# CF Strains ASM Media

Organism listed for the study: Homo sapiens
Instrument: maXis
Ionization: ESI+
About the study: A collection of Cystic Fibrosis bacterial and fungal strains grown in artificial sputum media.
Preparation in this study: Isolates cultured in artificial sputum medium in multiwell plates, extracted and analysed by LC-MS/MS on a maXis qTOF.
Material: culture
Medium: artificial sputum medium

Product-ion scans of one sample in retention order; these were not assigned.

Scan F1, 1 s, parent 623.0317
182.921 = 19; 245.941 = 15; 246.930 = 16; 289.937 = 24; 329.959 = 19; 331.953 = 11; 352.950 = 11; 353.955 = 23; 415.970 = 28; 455.979 = 28; 475.994 = 17; 477.986 = 43; 478.960 = 10; 538.013 = 10; 540.005 = 85; 558.017 = 31; 588.630 = 19; 623.031 = 100

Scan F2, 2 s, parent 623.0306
221.992 = 11; 331.959 = 14; 332.988 = 11; 333.948 = 10; 353.958 = 12; 393.982 = 19; 413.975 = 14; 414.980 = 11; 455.985 = 25; 476.001 = 20; 477.988 = 25; 478.990 = 11; 493.985 = 15; 537.998 = 10; 540.007 = 100; 541.004 = 28; 558.017 = 28; 623.032 = 62

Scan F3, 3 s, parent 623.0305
204.970 = 19; 254.928 = 20; 269.932 = 21; 270.916 = 21; 291.941 = 28; 292.913 = 19; 320.994 = 19; 331.953 = 25; 351.948 = 21; 393.979 = 22; 455.981 = 40; 475.993 = 62; 477.990 = 64; 478.981 = 26; 540.007 = 69; 541.013 = 29; 558.015 = 53; 623.034 = 100

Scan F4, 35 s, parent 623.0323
125.992 = 23; 152.066 = 20; 212.918 = 20; 253.065 = 20; 290.935 = 39; 349.813 = 21; 351.956 = 18; 393.972 = 67; 411.965 = 20; 433.971 = 18; 475.990 = 40; 477.992 = 40; 495.999 = 17; 540.007 = 61; 540.147 = 22; 558.003 = 17; 558.041 = 39; 623.035 = 100

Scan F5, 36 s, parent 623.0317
152.053 = 18; 174.052 = 19; 289.951 = 24; 328.060 = 20; 329.956 = 21; 344.037 = 27; 368.970 = 18; 393.967 = 32; 413.980 = 28; 451.092 = 19; 455.982 = 21; 475.991 = 22; 476.031 = 19; 477.983 = 63; 540.006 = 58; 541.010 = 21; 558.010 = 23; 623.031 = 100

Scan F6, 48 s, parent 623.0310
166.088 = 19; 216.090 = 20; 287.947 = 23; 296.082 = 22; 311.941 = 31; 377.078 = 18; 399.000 = 20; 413.973 = 19; 415.976 = 17; 457.982 = 21; 475.988 = 23; 477.989 = 45; 525.086 = 19; 540.007 = 73; 558.019 = 58; 559.009 = 18; 563.857 = 18; 623.037 = 100

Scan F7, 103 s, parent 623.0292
97.029 = 28; 331.958 = 24; 353.962 = 33; 354.989 = 25; 371.989 = 27; 391.004 = 30; 393.973 = 30; 394.947 = 23; 415.974 = 31; 435.387 = 22; 443.714 = 24; 475.991 = 37; 477.987 = 90; 478.015 = 32; 540.006 = 100; 558.012 = 26; 568.948 = 23; 623.031 = 85

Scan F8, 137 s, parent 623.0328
124.000 = 13; 208.971 = 12; 268.931 = 13; 269.937 = 20; 287.947 = 12; 333.949 = 18; 373.961 = 12; 393.965 = 24; 395.973 = 16; 411.999 = 15; 413.980 = 20; 429.921 = 14; 455.992 = 14; 478.000 = 30; 540.004 = 65; 541.019 = 12; 558.017 = 53; 623.033 = 100

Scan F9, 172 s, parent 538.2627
83.062 = 17; 84.083 = 19; 99.058 = 21; 127.089 = 24; 147.077 = 19; 155.079 = 35; 211.146 = 24; 229.116 = 100; 284.185 = 22; 286.140 = 18; 343.120 = 21; 383.198 = 16; 404.722 = 17; 410.176 = 44; 413.653 = 16; 420.738 = 17; 488.764 = 16; 523.219 = 26

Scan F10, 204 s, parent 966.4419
231.133 = 13; 299.139 = 13; 310.131 = 14; 389.183 = 13; 407.195 = 100; 408.196 = 37; 424.727 = 12; 473.214 = 12; 536.232 = 18; 542.242 = 12; 542.273 = 20; 560.246 = 38; 619.278 = 12; 620.273 = 12; 931.402 = 12; 933.435 = 12; 948.441 = 17; 966.444 = 19

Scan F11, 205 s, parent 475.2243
126.064 = 11; 127.053 = 11; 171.082 = 17; 171.140 = 14; 197.121 = 13; 200.184 = 10; 204.132 = 10; 214.152 = 11; 219.083 = 21; 223.188 = 10; 227.178 = 10; 229.156 = 100; 230.159 = 24; 243.125 = 12; 260.122 = 11; 346.953 = 11; 351.116 = 10; 442.229 = 13

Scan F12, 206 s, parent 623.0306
84.085 = 16; 86.099 = 19; 94.089 = 16; 199.099 = 22; 233.129 = 15; 267.118 = 15; 297.189 = 15; 351.969 = 16; 376.858 = 14; 394.076 = 16; 395.972 = 16; 413.979 = 22; 419.198 = 14; 455.993 = 18; 475.986 = 21; 477.992 = 33; 540.002 = 40; 623.031 = 100

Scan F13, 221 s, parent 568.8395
169.145 = 13; 183.000 = 13; 213.084 = 14; 215.143 = 21; 230.114 = 100; 231.118 = 17; 237.054 = 12; 243.113 = 15; 255.097 = 12; 275.972 = 12; 328.220 = 21; 348.209 = 13; 378.196 = 12; 395.182 = 12; 468.237 = 12; 472.251 = 13; 478.018 = 14; 562.141 = 12

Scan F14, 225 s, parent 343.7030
109.105 = 38; 112.090 = 62; 132.080 = 40; 133.073 = 56; 142.098 = 43; 144.100 = 37; 159.091 = 39; 175.966 = 41; 183.155 = 51; 185.141 = 39; 197.106 = 78; 214.124 = 100; 217.141 = 59; 229.155 = 54; 234.152 = 38; 250.960 = 37; 267.102 = 38; 324.093 = 39

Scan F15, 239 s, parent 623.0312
136.077 = 33; 217.138 = 40; 236.149 = 35; 245.129 = 60; 263.137 = 57; 264.142 = 42; 268.136 = 42; 356.098 = 40; 360.196 = 85; 364.269 = 29; 393.967 = 30; 456.002 = 40; 475.993 = 46; 477.987 = 37; 540.010 = 49; 541.000 = 41; 558.011 = 37; 623.034 = 100

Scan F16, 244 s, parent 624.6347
84.085 = 6; 86.099 = 6; 104.061 = 5; 120.083 = 9; 136.079 = 6; 136.106 = 5; 183.122 = 6; 295.164 = 8; 316.157 = 6; 416.188 = 7; 502.229 = 6; 514.320 = 6; 529.190 = 7; 536.237 = 7; 540.004 = 7; 560.252 = 8; 622.029 = 100; 623.032 = 34

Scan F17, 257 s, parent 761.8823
120.079 = 14; 130.068 = 16; 159.089 = 13; 160.098 = 13; 197.127 = 14; 203.104 = 100; 205.104 = 19; 213.165 = 15; 265.153 = 13; 302.099 = 15; 317.150 = 20; 352.174 = 14; 371.172 = 14; 382.680 = 14; 645.294 = 13; 660.314 = 22; 722.057 = 15; 761.884 = 15

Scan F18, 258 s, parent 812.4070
130.066 = 11; 136.081 = 9; 189.092 = 11; 200.136 = 9; 203.104 = 100; 203.130 = 17; 204.129 = 10; 231.112 = 10; 231.133 = 13; 317.149 = 10; 343.164 = 9; 469.494 = 10; 558.254 = 10; 621.115 = 10; 660.352 = 10; 693.795 = 10; 711.356 = 10; 797.696 = 10

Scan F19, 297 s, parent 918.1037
86.102 = 61; 132.099 = 46; 159.076 = 54; 182.083 = 77; 203.105 = 100; 244.093 = 45; 272.175 = 46; 301.124 = 52; 363.163 = 53; 368.177 = 48; 372.208 = 49; 388.191 = 48; 421.146 = 48; 709.390 = 46; 716.955 = 49; 734.369 = 80; 780.865 = 57; 792.859 = 47

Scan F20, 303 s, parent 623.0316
156.070 = 18; 165.002 = 20; 190.980 = 19; 208.070 = 16; 208.983 = 19; 291.976 = 20; 303.989 = 19; 351.959 = 18; 361.929 = 18; 371.985 = 21; 415.980 = 19; 419.231 = 17; 475.980 = 21; 477.986 = 61; 540.004 = 78; 541.006 = 17; 582.885 = 17; 623.033 = 100

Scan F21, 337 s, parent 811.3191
62.010 = 3; 208.144 = 2; 264.274 = 3; 272.178 = 3; 328.283 = 3; 387.176 = 3; 405.183 = 2; 405.855 = 2; 409.164 = 16; 410.163 = 11; 411.167 = 4; 421.387 = 3; 425.138 = 100; 426.141 = 22; 427.139 = 7; 428.142 = 3; 463.180 = 2; 595.043 = 2

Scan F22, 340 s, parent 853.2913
218.112 = 11; 227.173 = 11; 268.126 = 17; 409.161 = 100; 410.169 = 44; 419.711 = 11; 429.171 = 10; 433.195 = 11; 463.096 = 10; 464.105 = 11; 466.196 = 10; 467.117 = 17; 467.218 = 10; 468.142 = 12; 630.313 = 12; 637.354 = 10; 731.123 = 10; 835.312 = 13

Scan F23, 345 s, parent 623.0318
269.935 = 31; 336.947 = 17; 350.665 = 18; 393.970 = 21; 409.159 = 21; 415.972 = 20; 455.992 = 18; 475.991 = 19; 477.993 = 28; 478.061 = 21; 496.003 = 24; 540.012 = 48; 540.083 = 23; 558.015 = 35; 565.119 = 21; 620.431 = 17; 621.414 = 34; 623.032 = 100

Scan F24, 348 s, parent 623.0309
189.018 = 40; 225.967 = 34; 264.272 = 58; 268.934 = 36; 296.805 = 37; 316.944 = 37; 377.051 = 34; 393.971 = 53; 413.975 = 56; 455.994 = 58; 476.993 = 49; 477.993 = 43; 535.110 = 37; 540.010 = 63; 541.077 = 35; 558.018 = 41; 602.012 = 35; 623.033 = 100

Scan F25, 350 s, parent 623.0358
156.109 = 23; 188.014 = 27; 190.983 = 24; 221.081 = 23; 250.929 = 24; 264.270 = 20; 289.952 = 22; 383.167 = 22; 391.974 = 20; 394.025 = 22; 415.965 = 27; 455.989 = 44; 477.979 = 51; 540.006 = 45; 540.078 = 20; 558.016 = 28; 575.143 = 21; 623.032 = 100

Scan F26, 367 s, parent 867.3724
267.726 = 2; 437.194 = 3; 438.186 = 2; 438.200 = 2; 438.210 = 3; 439.193 = 3; 453.170 = 100; 453.267 = 4; 454.171 = 29; 455.170 = 17

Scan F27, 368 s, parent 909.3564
119.091 = 7; 135.028 = 6; 151.011 = 7; 159.094 = 5; 256.164 = 5; 297.151 = 9; 317.284 = 6; 437.195 = 100; 437.247 = 9; 438.202 = 22; 439.202 = 8; 440.200 = 5; 491.132 = 10; 495.149 = 24; 496.193 = 6; 497.148 = 11; 513.239 = 7; 805.424 = 6

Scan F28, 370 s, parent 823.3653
119.088 = 6; 252.272 = 6; 261.228 = 6; 331.235 = 6; 344.992 = 6; 409.169 = 9; 416.215 = 9; 422.108 = 6; 437.195 = 100; 438.197 = 28; 439.204 = 11; 440.198 = 12; 475.200 = 6; 565.571 = 7; 612.139 = 7; 625.112 = 8; 637.152 = 6; 819.575 = 7

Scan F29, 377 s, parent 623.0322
104.112 = 35; 115.037 = 32; 189.075 = 32; 234.177 = 37; 234.941 = 37; 353.963 = 30; 373.966 = 31; 395.977 = 35; 415.968 = 42; 421.236 = 32; 433.988 = 31; 467.219 = 31; 477.991 = 76; 493.120 = 30; 540.006 = 100; 558.019 = 50; 584.726 = 30; 623.029 = 65

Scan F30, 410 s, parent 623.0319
167.030 = 29; 184.076 = 33; 259.913 = 30; 280.225 = 29; 351.969 = 32; 352.939 = 30; 353.959 = 33; 393.979 = 30; 443.194 = 35; 455.989 = 31; 457.983 = 35; 477.989 = 41; 478.044 = 34; 540.008 = 100; 541.013 = 48; 558.013 = 42; 563.054 = 32; 623.032 = 81

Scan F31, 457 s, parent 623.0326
126.100 = 31; 173.026 = 36; 227.985 = 36; 270.237 = 36; 283.278 = 39; 289.947 = 59; 306.771 = 37; 319.221 = 56; 333.860 = 33; 414.976 = 34; 477.983 = 50; 540.003 = 93; 558.036 = 45; 563.324 = 38; 580.997 = 32; 602.568 = 34; 603.022 = 38; 623.031 = 100

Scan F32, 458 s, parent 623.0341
125.993 = 35; 143.007 = 32; 188.057 = 31; 201.079 = 33; 352.951 = 42; 357.157 = 32; 365.378 = 34; 393.962 = 40; 470.938 = 32; 475.994 = 96; 477.986 = 60; 531.067 = 35; 540.002 = 75; 540.051 = 53; 540.115 = 38; 558.017 = 83; 566.461 = 32; 623.031 = 100

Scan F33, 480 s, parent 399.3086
96.095 = 13; 106.987 = 11; 145.087 = 13; 162.013 = 10; 175.066 = 11; 184.079 = 12; 184.889 = 9; 188.106 = 9; 217.109 = 10; 232.971 = 10; 234.083 = 11; 234.990 = 11; 264.269 = 12; 264.306 = 11; 278.229 = 13; 339.221 = 11; 379.309 = 11; 399.307 = 100

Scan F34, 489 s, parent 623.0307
123.118 = 24; 125.989 = 23; 222.885 = 21; 248.917 = 20; 251.118 = 21; 252.272 = 21; 282.292 = 21; 287.944 = 21; 309.010 = 24; 318.297 = 24; 388.203 = 20; 395.966 = 20; 439.399 = 23; 477.985 = 22; 516.509 = 24; 540.008 = 45; 558.013 = 38; 623.035 = 100

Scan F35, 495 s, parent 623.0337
81.067 = 50; 95.088 = 54; 147.038 = 39; 166.933 = 38; 168.109 = 47; 258.275 = 45; 274.928 = 37; 282.291 = 42; 283.288 = 43; 353.963 = 38; 413.982 = 48; 415.970 = 37; 439.415 = 57; 457.974 = 37; 540.003 = 100; 621.362 = 36; 621.421 = 48; 623.031 = 88

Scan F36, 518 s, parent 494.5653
87.047 = 26; 96.083 = 11; 102.092 = 16; 123.085 = 12; 180.168 = 11; 184.076 = 12; 184.976 = 10; 190.063 = 12; 242.289 = 12; 310.367 = 12; 312.317 = 11; 354.307 = 17; 357.209 = 9; 385.431 = 13; 408.454 = 9; 475.344 = 10; 492.556 = 13; 494.568 = 100

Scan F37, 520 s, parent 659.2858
109.101 = 7; 118.097 = 8; 124.088 = 7; 139.065 = 7; 149.089 = 8; 220.098 = 8; 274.086 = 6; 333.932 = 7; 358.156 = 7; 391.163 = 9; 439.219 = 6; 471.106 = 7; 545.032 = 7; 582.249 = 11; 636.466 = 8; 639.314 = 12; 648.888 = 7; 659.289 = 100

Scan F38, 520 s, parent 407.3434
86.096 = 14; 122.994 = 6; 135.136 = 8; 156.992 = 6; 184.075 = 56; 185.078 = 8; 185.100 = 6; 203.144 = 7; 208.216 = 7; 252.130 = 8; 263.966 = 7; 264.269 = 28; 265.267 = 6; 280.997 = 7; 337.169 = 6; 359.297 = 9; 405.266 = 6; 407.343 = 100

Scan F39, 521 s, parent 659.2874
97.101 = 10; 136.057 = 11; 155.147 = 11; 176.954 = 10; 184.077 = 11; 264.277 = 12; 285.279 = 10; 343.208 = 9; 391.165 = 11; 395.126 = 9; 526.185 = 9; 546.960 = 9; 582.246 = 13; 583.248 = 27; 602.900 = 9; 606.610 = 9; 639.312 = 15; 659.285 = 100

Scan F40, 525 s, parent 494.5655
109.076 = 4; 118.110 = 9; 166.023 = 6; 184.074 = 8; 237.094 = 6; 244.298 = 4; 249.031 = 8; 271.313 = 4; 273.320 = 5; 307.102 = 5; 323.306 = 5; 347.219 = 5; 368.352 = 5; 415.722 = 7; 422.407 = 5; 427.402 = 5; 492.375 = 5; 494.567 = 100

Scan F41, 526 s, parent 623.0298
178.876 = 27; 185.087 = 27; 187.080 = 26; 197.113 = 24; 228.229 = 30; 252.257 = 23; 264.266 = 67; 265.276 = 31; 400.435 = 25; 481.693 = 25; 491.277 = 25; 521.295 = 25; 530.325 = 30; 553.212 = 24; 565.251 = 24; 566.736 = 34; 620.484 = 39; 623.038 = 100

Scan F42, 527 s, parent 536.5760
93.071 = 13; 151.147 = 11; 191.128 = 13; 201.175 = 10; 232.092 = 10; 242.960 = 10; 252.285 = 14; 256.256 = 11; 281.314 = 10; 282.276 = 31; 284.291 = 22; 312.082 = 10; 350.136 = 11; 354.374 = 12; 367.377 = 12; 397.369 = 24; 409.117 = 11; 536.578 = 100

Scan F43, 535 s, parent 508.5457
98.986 = 10; 108.078 = 9; 124.938 = 8; 134.045 = 11; 184.077 = 10; 200.108 = 8; 223.179 = 9; 256.270 = 11; 274.268 = 8; 283.164 = 8; 284.285 = 9; 326.341 = 9; 431.357 = 9; 455.214 = 9; 467.377 = 9; 505.335 = 9; 505.406 = 8; 508.546 = 100

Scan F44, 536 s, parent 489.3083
57.993 = 16; 110.110 = 17; 147.115 = 13; 149.021 = 13; 155.011 = 11; 177.137 = 14; 219.138 = 16; 226.176 = 13; 277.142 = 12; 311.166 = 13; 314.143 = 14; 323.088 = 13; 326.269 = 13; 377.302 = 18; 380.146 = 11; 408.334 = 17; 473.448 = 11; 489.312 = 100

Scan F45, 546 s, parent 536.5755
109.103 = 9; 113.063 = 8; 123.118 = 8; 187.194 = 9; 208.133 = 7; 243.212 = 8; 253.091 = 7; 264.267 = 7; 282.274 = 10; 284.297 = 17; 304.835 = 7; 336.779 = 10; 366.371 = 8; 370.262 = 7; 397.369 = 9; 420.335 = 9; 462.355 = 7; 536.576 = 100

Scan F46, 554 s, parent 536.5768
116.108 = 6; 184.096 = 7; 188.939 = 9; 251.049 = 7; 264.270 = 12; 265.270 = 7; 266.099 = 6; 281.296 = 12; 282.277 = 7; 283.208 = 7; 284.292 = 28; 285.297 = 19; 299.304 = 7; 326.344 = 9; 377.202 = 9; 379.313 = 8; 397.369 = 7; 536.579 = 100

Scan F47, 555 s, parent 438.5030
133.092 = 9; 141.008 = 9; 169.051 = 9; 185.217 = 7; 190.999 = 10; 214.248 = 7; 233.232 = 8; 268.302 = 8; 273.143 = 8; 287.735 = 7; 334.234 = 10; 355.330 = 7; 381.228 = 8; 391.260 = 9; 392.153 = 7; 436.167 = 9; 436.388 = 8; 438.503 = 100

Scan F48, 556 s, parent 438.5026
66.998 = 11; 109.120 = 12; 134.055 = 11; 138.103 = 8; 165.084 = 11; 184.071 = 8; 186.016 = 9; 216.147 = 9; 221.185 = 11; 225.113 = 11; 230.049 = 7; 242.283 = 11; 243.289 = 9; 245.147 = 8; 273.705 = 8; 307.266 = 11; 397.196 = 7; 438.501 = 100

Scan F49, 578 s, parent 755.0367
108.088 = 6; 117.094 = 15; 125.003 = 6; 146.983 = 5; 184.074 = 100; 185.077 = 6; 186.125 = 14; 215.140 = 6; 233.174 = 7; 447.280 = 5; 515.321 = 5; 573.480 = 7; 693.460 = 6; 695.461 = 11; 696.452 = 5; 697.482 = 6; 752.514 = 13; 753.519 = 5

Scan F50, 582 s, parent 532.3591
100.119 = 90; 117.093 = 66; 151.121 = 62; 195.095 = 74; 205.110 = 64; 209.115 = 70; 251.125 = 62; 252.288 = 81; 264.245 = 65; 367.315 = 67; 377.349 = 62; 388.011 = 66; 419.382 = 69; 420.232 = 78; 490.322 = 67; 490.368 = 74; 495.454 = 69; 532.367 = 100

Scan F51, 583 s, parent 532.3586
101.068 = 56; 117.091 = 58; 133.090 = 46; 166.156 = 50; 205.136 = 50; 228.106 = 51; 292.183 = 55; 342.310 = 61; 363.186 = 46; 398.338 = 59; 403.229 = 55; 418.263 = 47; 450.304 = 47; 475.301 = 50; 494.534 = 46; 529.350 = 100; 530.430 = 64; 532.353 = 92

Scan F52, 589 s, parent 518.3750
132.103 = 14; 134.068 = 13; 149.031 = 13; 156.935 = 15; 266.290 = 15; 270.319 = 25; 305.129 = 58; 305.161 = 13; 341.207 = 13; 361.191 = 100; 362.196 = 33; 411.283 = 15; 417.253 = 44; 418.259 = 19; 473.313 = 25; 515.353 = 33; 516.365 = 18; 516.603 = 15

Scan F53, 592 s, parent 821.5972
86.109 = 10; 184.074 = 100; 185.077 = 16; 206.050 = 11; 227.128 = 9; 242.279 = 10; 264.267 = 10; 303.977 = 9; 305.985 = 24; 522.539 = 9; 577.511 = 12; 578.521 = 10; 677.601 = 9; 718.583 = 9; 719.015 = 10; 762.495 = 9; 818.704 = 12; 821.591 = 42

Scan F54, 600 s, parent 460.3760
119.095 = 12; 132.105 = 15; 139.039 = 15; 146.064 = 12; 154.084 = 13; 161.108 = 12; 184.071 = 11; 193.123 = 12; 225.164 = 12; 292.234 = 11; 297.179 = 15; 369.230 = 12; 387.792 = 11; 401.064 = 12; 418.326 = 44; 419.330 = 14; 458.465 = 10; 460.376 = 100

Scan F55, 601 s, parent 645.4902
95.053 = 15; 125.098 = 14; 157.124 = 13; 159.144 = 18; 213.211 = 12; 225.170 = 13; 264.269 = 26; 265.270 = 15; 429.274 = 16; 503.410 = 13; 505.402 = 14; 598.457 = 13; 604.493 = 13; 642.106 = 13; 642.666 = 13; 643.534 = 16; 643.603 = 13; 645.492 = 100

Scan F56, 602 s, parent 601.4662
89.062 = 8; 95.084 = 18; 112.088 = 11; 124.086 = 7; 185.049 = 6; 194.998 = 7; 229.155 = 8; 241.909 = 8; 283.265 = 6; 284.813 = 7; 305.158 = 6; 309.234 = 6; 329.281 = 7; 331.257 = 6; 376.230 = 6; 520.420 = 9; 543.405 = 6; 601.467 = 100

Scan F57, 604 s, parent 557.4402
75.956 = 11; 109.107 = 11; 133.110 = 12; 161.136 = 12; 210.148 = 10; 262.300 = 14; 279.195 = 10; 283.268 = 10; 288.073 = 11; 288.238 = 9; 311.303 = 10; 366.805 = 10; 451.389 = 15; 503.491 = 10; 517.399 = 12; 531.341 = 14; 555.577 = 13; 557.439 = 100

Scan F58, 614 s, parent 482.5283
93.071 = 12; 173.138 = 10; 227.260 = 10; 239.180 = 9; 242.242 = 8; 254.282 = 18; 284.336 = 9; 286.306 = 10; 315.155 = 10; 325.139 = 8; 334.881 = 9; 462.500 = 11; 464.525 = 18; 465.514 = 21; 480.210 = 11; 480.289 = 10; 480.549 = 87; 482.529 = 100

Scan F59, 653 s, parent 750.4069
95.084 = 9; 128.953 = 11; 153.126 = 9; 184.073 = 29; 203.133 = 11; 267.232 = 11; 417.263 = 10; 437.372 = 11; 567.658 = 13; 616.565 = 9; 621.540 = 12; 709.379 = 100; 710.384 = 34; 710.470 = 10; 711.380 = 25; 711.474 = 10; 712.380 = 19; 747.477 = 23

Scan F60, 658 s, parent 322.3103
97.053 = 6; 98.060 = 8; 110.061 = 19; 112.074 = 5; 124.079 = 9; 138.096 = 3; 140.105 = 4; 150.096 = 3; 151.049 = 5; 152.109 = 5; 166.127 = 3; 198.956 = 5; 213.016 = 3; 222.194 = 4; 235.813 = 4; 238.130 = 5; 252.743 = 4; 322.312 = 100

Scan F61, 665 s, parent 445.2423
107.086 = 13; 135.002 = 16; 199.074 = 13; 199.144 = 9; 251.036 = 13; 254.288 = 10; 255.157 = 22; 256.266 = 10; 279.198 = 10; 311.181 = 10; 341.194 = 23; 343.197 = 10; 357.198 = 13; 399.240 = 29; 406.308 = 11; 443.138 = 12; 443.325 = 10; 445.239 = 100

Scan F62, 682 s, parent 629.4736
166.125 = 12; 213.216 = 11; 261.132 = 11; 264.263 = 9; 283.281 = 8; 317.206 = 25; 331.289 = 14; 339.282 = 10; 357.423 = 12; 392.333 = 10; 493.185 = 10; 503.280 = 8; 562.361 = 10; 573.560 = 10; 574.464 = 9; 627.226 = 8; 627.371 = 11; 629.476 = 100

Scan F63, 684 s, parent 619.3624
130.983 = 12; 144.105 = 15; 177.131 = 12; 263.256 = 12; 264.270 = 24; 268.301 = 13; 313.199 = 13; 321.014 = 12; 413.963 = 12; 467.905 = 17; 494.364 = 13; 498.212 = 13; 539.999 = 20; 558.050 = 12; 613.516 = 11; 616.570 = 18; 617.451 = 19; 619.366 = 100

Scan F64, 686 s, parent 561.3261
172.929 = 11; 258.275 = 13; 281.287 = 15; 282.279 = 25; 283.292 = 12; 291.049 = 11; 299.309 = 13; 330.845 = 13; 377.206 = 11; 515.267 = 16; 515.316 = 15; 519.255 = 11; 521.463 = 11; 557.480 = 13; 557.592 = 12; 559.384 = 44; 559.514 = 52; 561.328 = 100

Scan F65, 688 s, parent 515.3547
88.076 = 15; 109.101 = 9; 184.053 = 10; 256.263 = 22; 269.244 = 9; 275.111 = 12; 280.309 = 12; 284.253 = 10; 318.787 = 11; 319.252 = 10; 319.788 = 10; 340.360 = 9; 369.234 = 11; 471.314 = 10; 473.327 = 11; 501.437 = 10; 513.419 = 11; 515.357 = 100

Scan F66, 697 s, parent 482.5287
115.885 = 12; 135.005 = 15; 214.257 = 17; 227.257 = 12; 228.233 = 18; 228.274 = 15; 240.267 = 14; 247.187 = 12; 256.095 = 12; 257.275 = 16; 331.048 = 14; 436.492 = 23; 464.519 = 12; 479.558 = 15; 480.442 = 11; 480.524 = 95; 480.549 = 100; 482.530 = 87

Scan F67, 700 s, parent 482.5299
102.094 = 11; 218.920 = 9; 223.105 = 10; 228.226 = 12; 254.290 = 14; 256.259 = 22; 259.318 = 10; 283.322 = 9; 310.341 = 9; 351.652 = 9; 433.113 = 10; 437.481 = 10; 443.003 = 9; 464.529 = 17; 465.538 = 10; 480.516 = 100; 480.546 = 75; 482.526 = 43

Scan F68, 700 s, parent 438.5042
87.051 = 10; 153.998 = 12; 158.966 = 14; 163.078 = 13; 169.222 = 10; 175.037 = 14; 213.110 = 9; 215.259 = 11; 237.027 = 10; 242.286 = 8; 292.302 = 8; 311.125 = 8; 343.131 = 11; 436.392 = 7; 436.496 = 8; 438.504 = 100

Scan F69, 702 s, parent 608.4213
80.949 = 4; 137.091 = 4; 166.094 = 3; 178.141 = 4; 183.137 = 3; 228.235 = 3; 270.976 = 4; 280.259 = 3; 284.290 = 6; 284.313 = 3; 309.329 = 4; 312.915 = 3; 330.231 = 3; 383.241 = 3; 486.373 = 3; 605.183 = 3; 606.571 = 3; 608.422 = 100

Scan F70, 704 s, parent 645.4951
174.168 = 9; 197.197 = 12; 205.108 = 13; 216.925 = 10; 225.881 = 10; 239.242 = 10; 264.268 = 10; 270.982 = 10; 315.149 = 9; 329.184 = 13; 375.945 = 11; 384.020 = 12; 587.566 = 10; 608.420 = 100; 609.425 = 10; 611.369 = 12; 611.905 = 12; 621.407 = 10

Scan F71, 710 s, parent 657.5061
104.055 = 17; 117.093 = 8; 204.149 = 11; 225.254 = 10; 231.157 = 10; 261.168 = 14; 277.136 = 10; 319.221 = 19; 320.234 = 10; 370.388 = 9; 375.251 = 10; 471.370 = 11; 474.319 = 9; 584.395 = 9; 591.378 = 12; 617.039 = 11; 654.649 = 9; 657.504 = 100

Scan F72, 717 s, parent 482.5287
80.949 = 12; 190.162 = 18; 226.258 = 11; 230.255 = 12; 254.285 = 13; 255.289 = 10; 256.265 = 16; 259.272 = 14; 270.315 = 10; 291.925 = 12; 346.986 = 13; 422.212 = 14; 425.199 = 11; 464.203 = 14; 465.526 = 23; 468.423 = 12; 480.549 = 100; 482.530 = 42

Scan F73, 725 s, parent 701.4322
77.891 = 13; 97.064 = 12; 97.101 = 11; 157.125 = 11; 184.075 = 100; 185.070 = 11; 301.208 = 11; 319.219 = 13; 331.264 = 11; 361.974 = 11; 369.214 = 11; 428.286 = 13; 456.194 = 13; 495.281 = 11; 682.956 = 11; 699.460 = 11; 699.497 = 13; 701.432 = 25

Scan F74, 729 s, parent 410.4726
90.980 = 26; 126.954 = 13; 129.019 = 16; 150.086 = 14; 154.984 = 18; 161.099 = 14; 218.010 = 12; 229.236 = 16; 366.264 = 14; 371.165 = 16; 399.899 = 15; 410.471 = 100
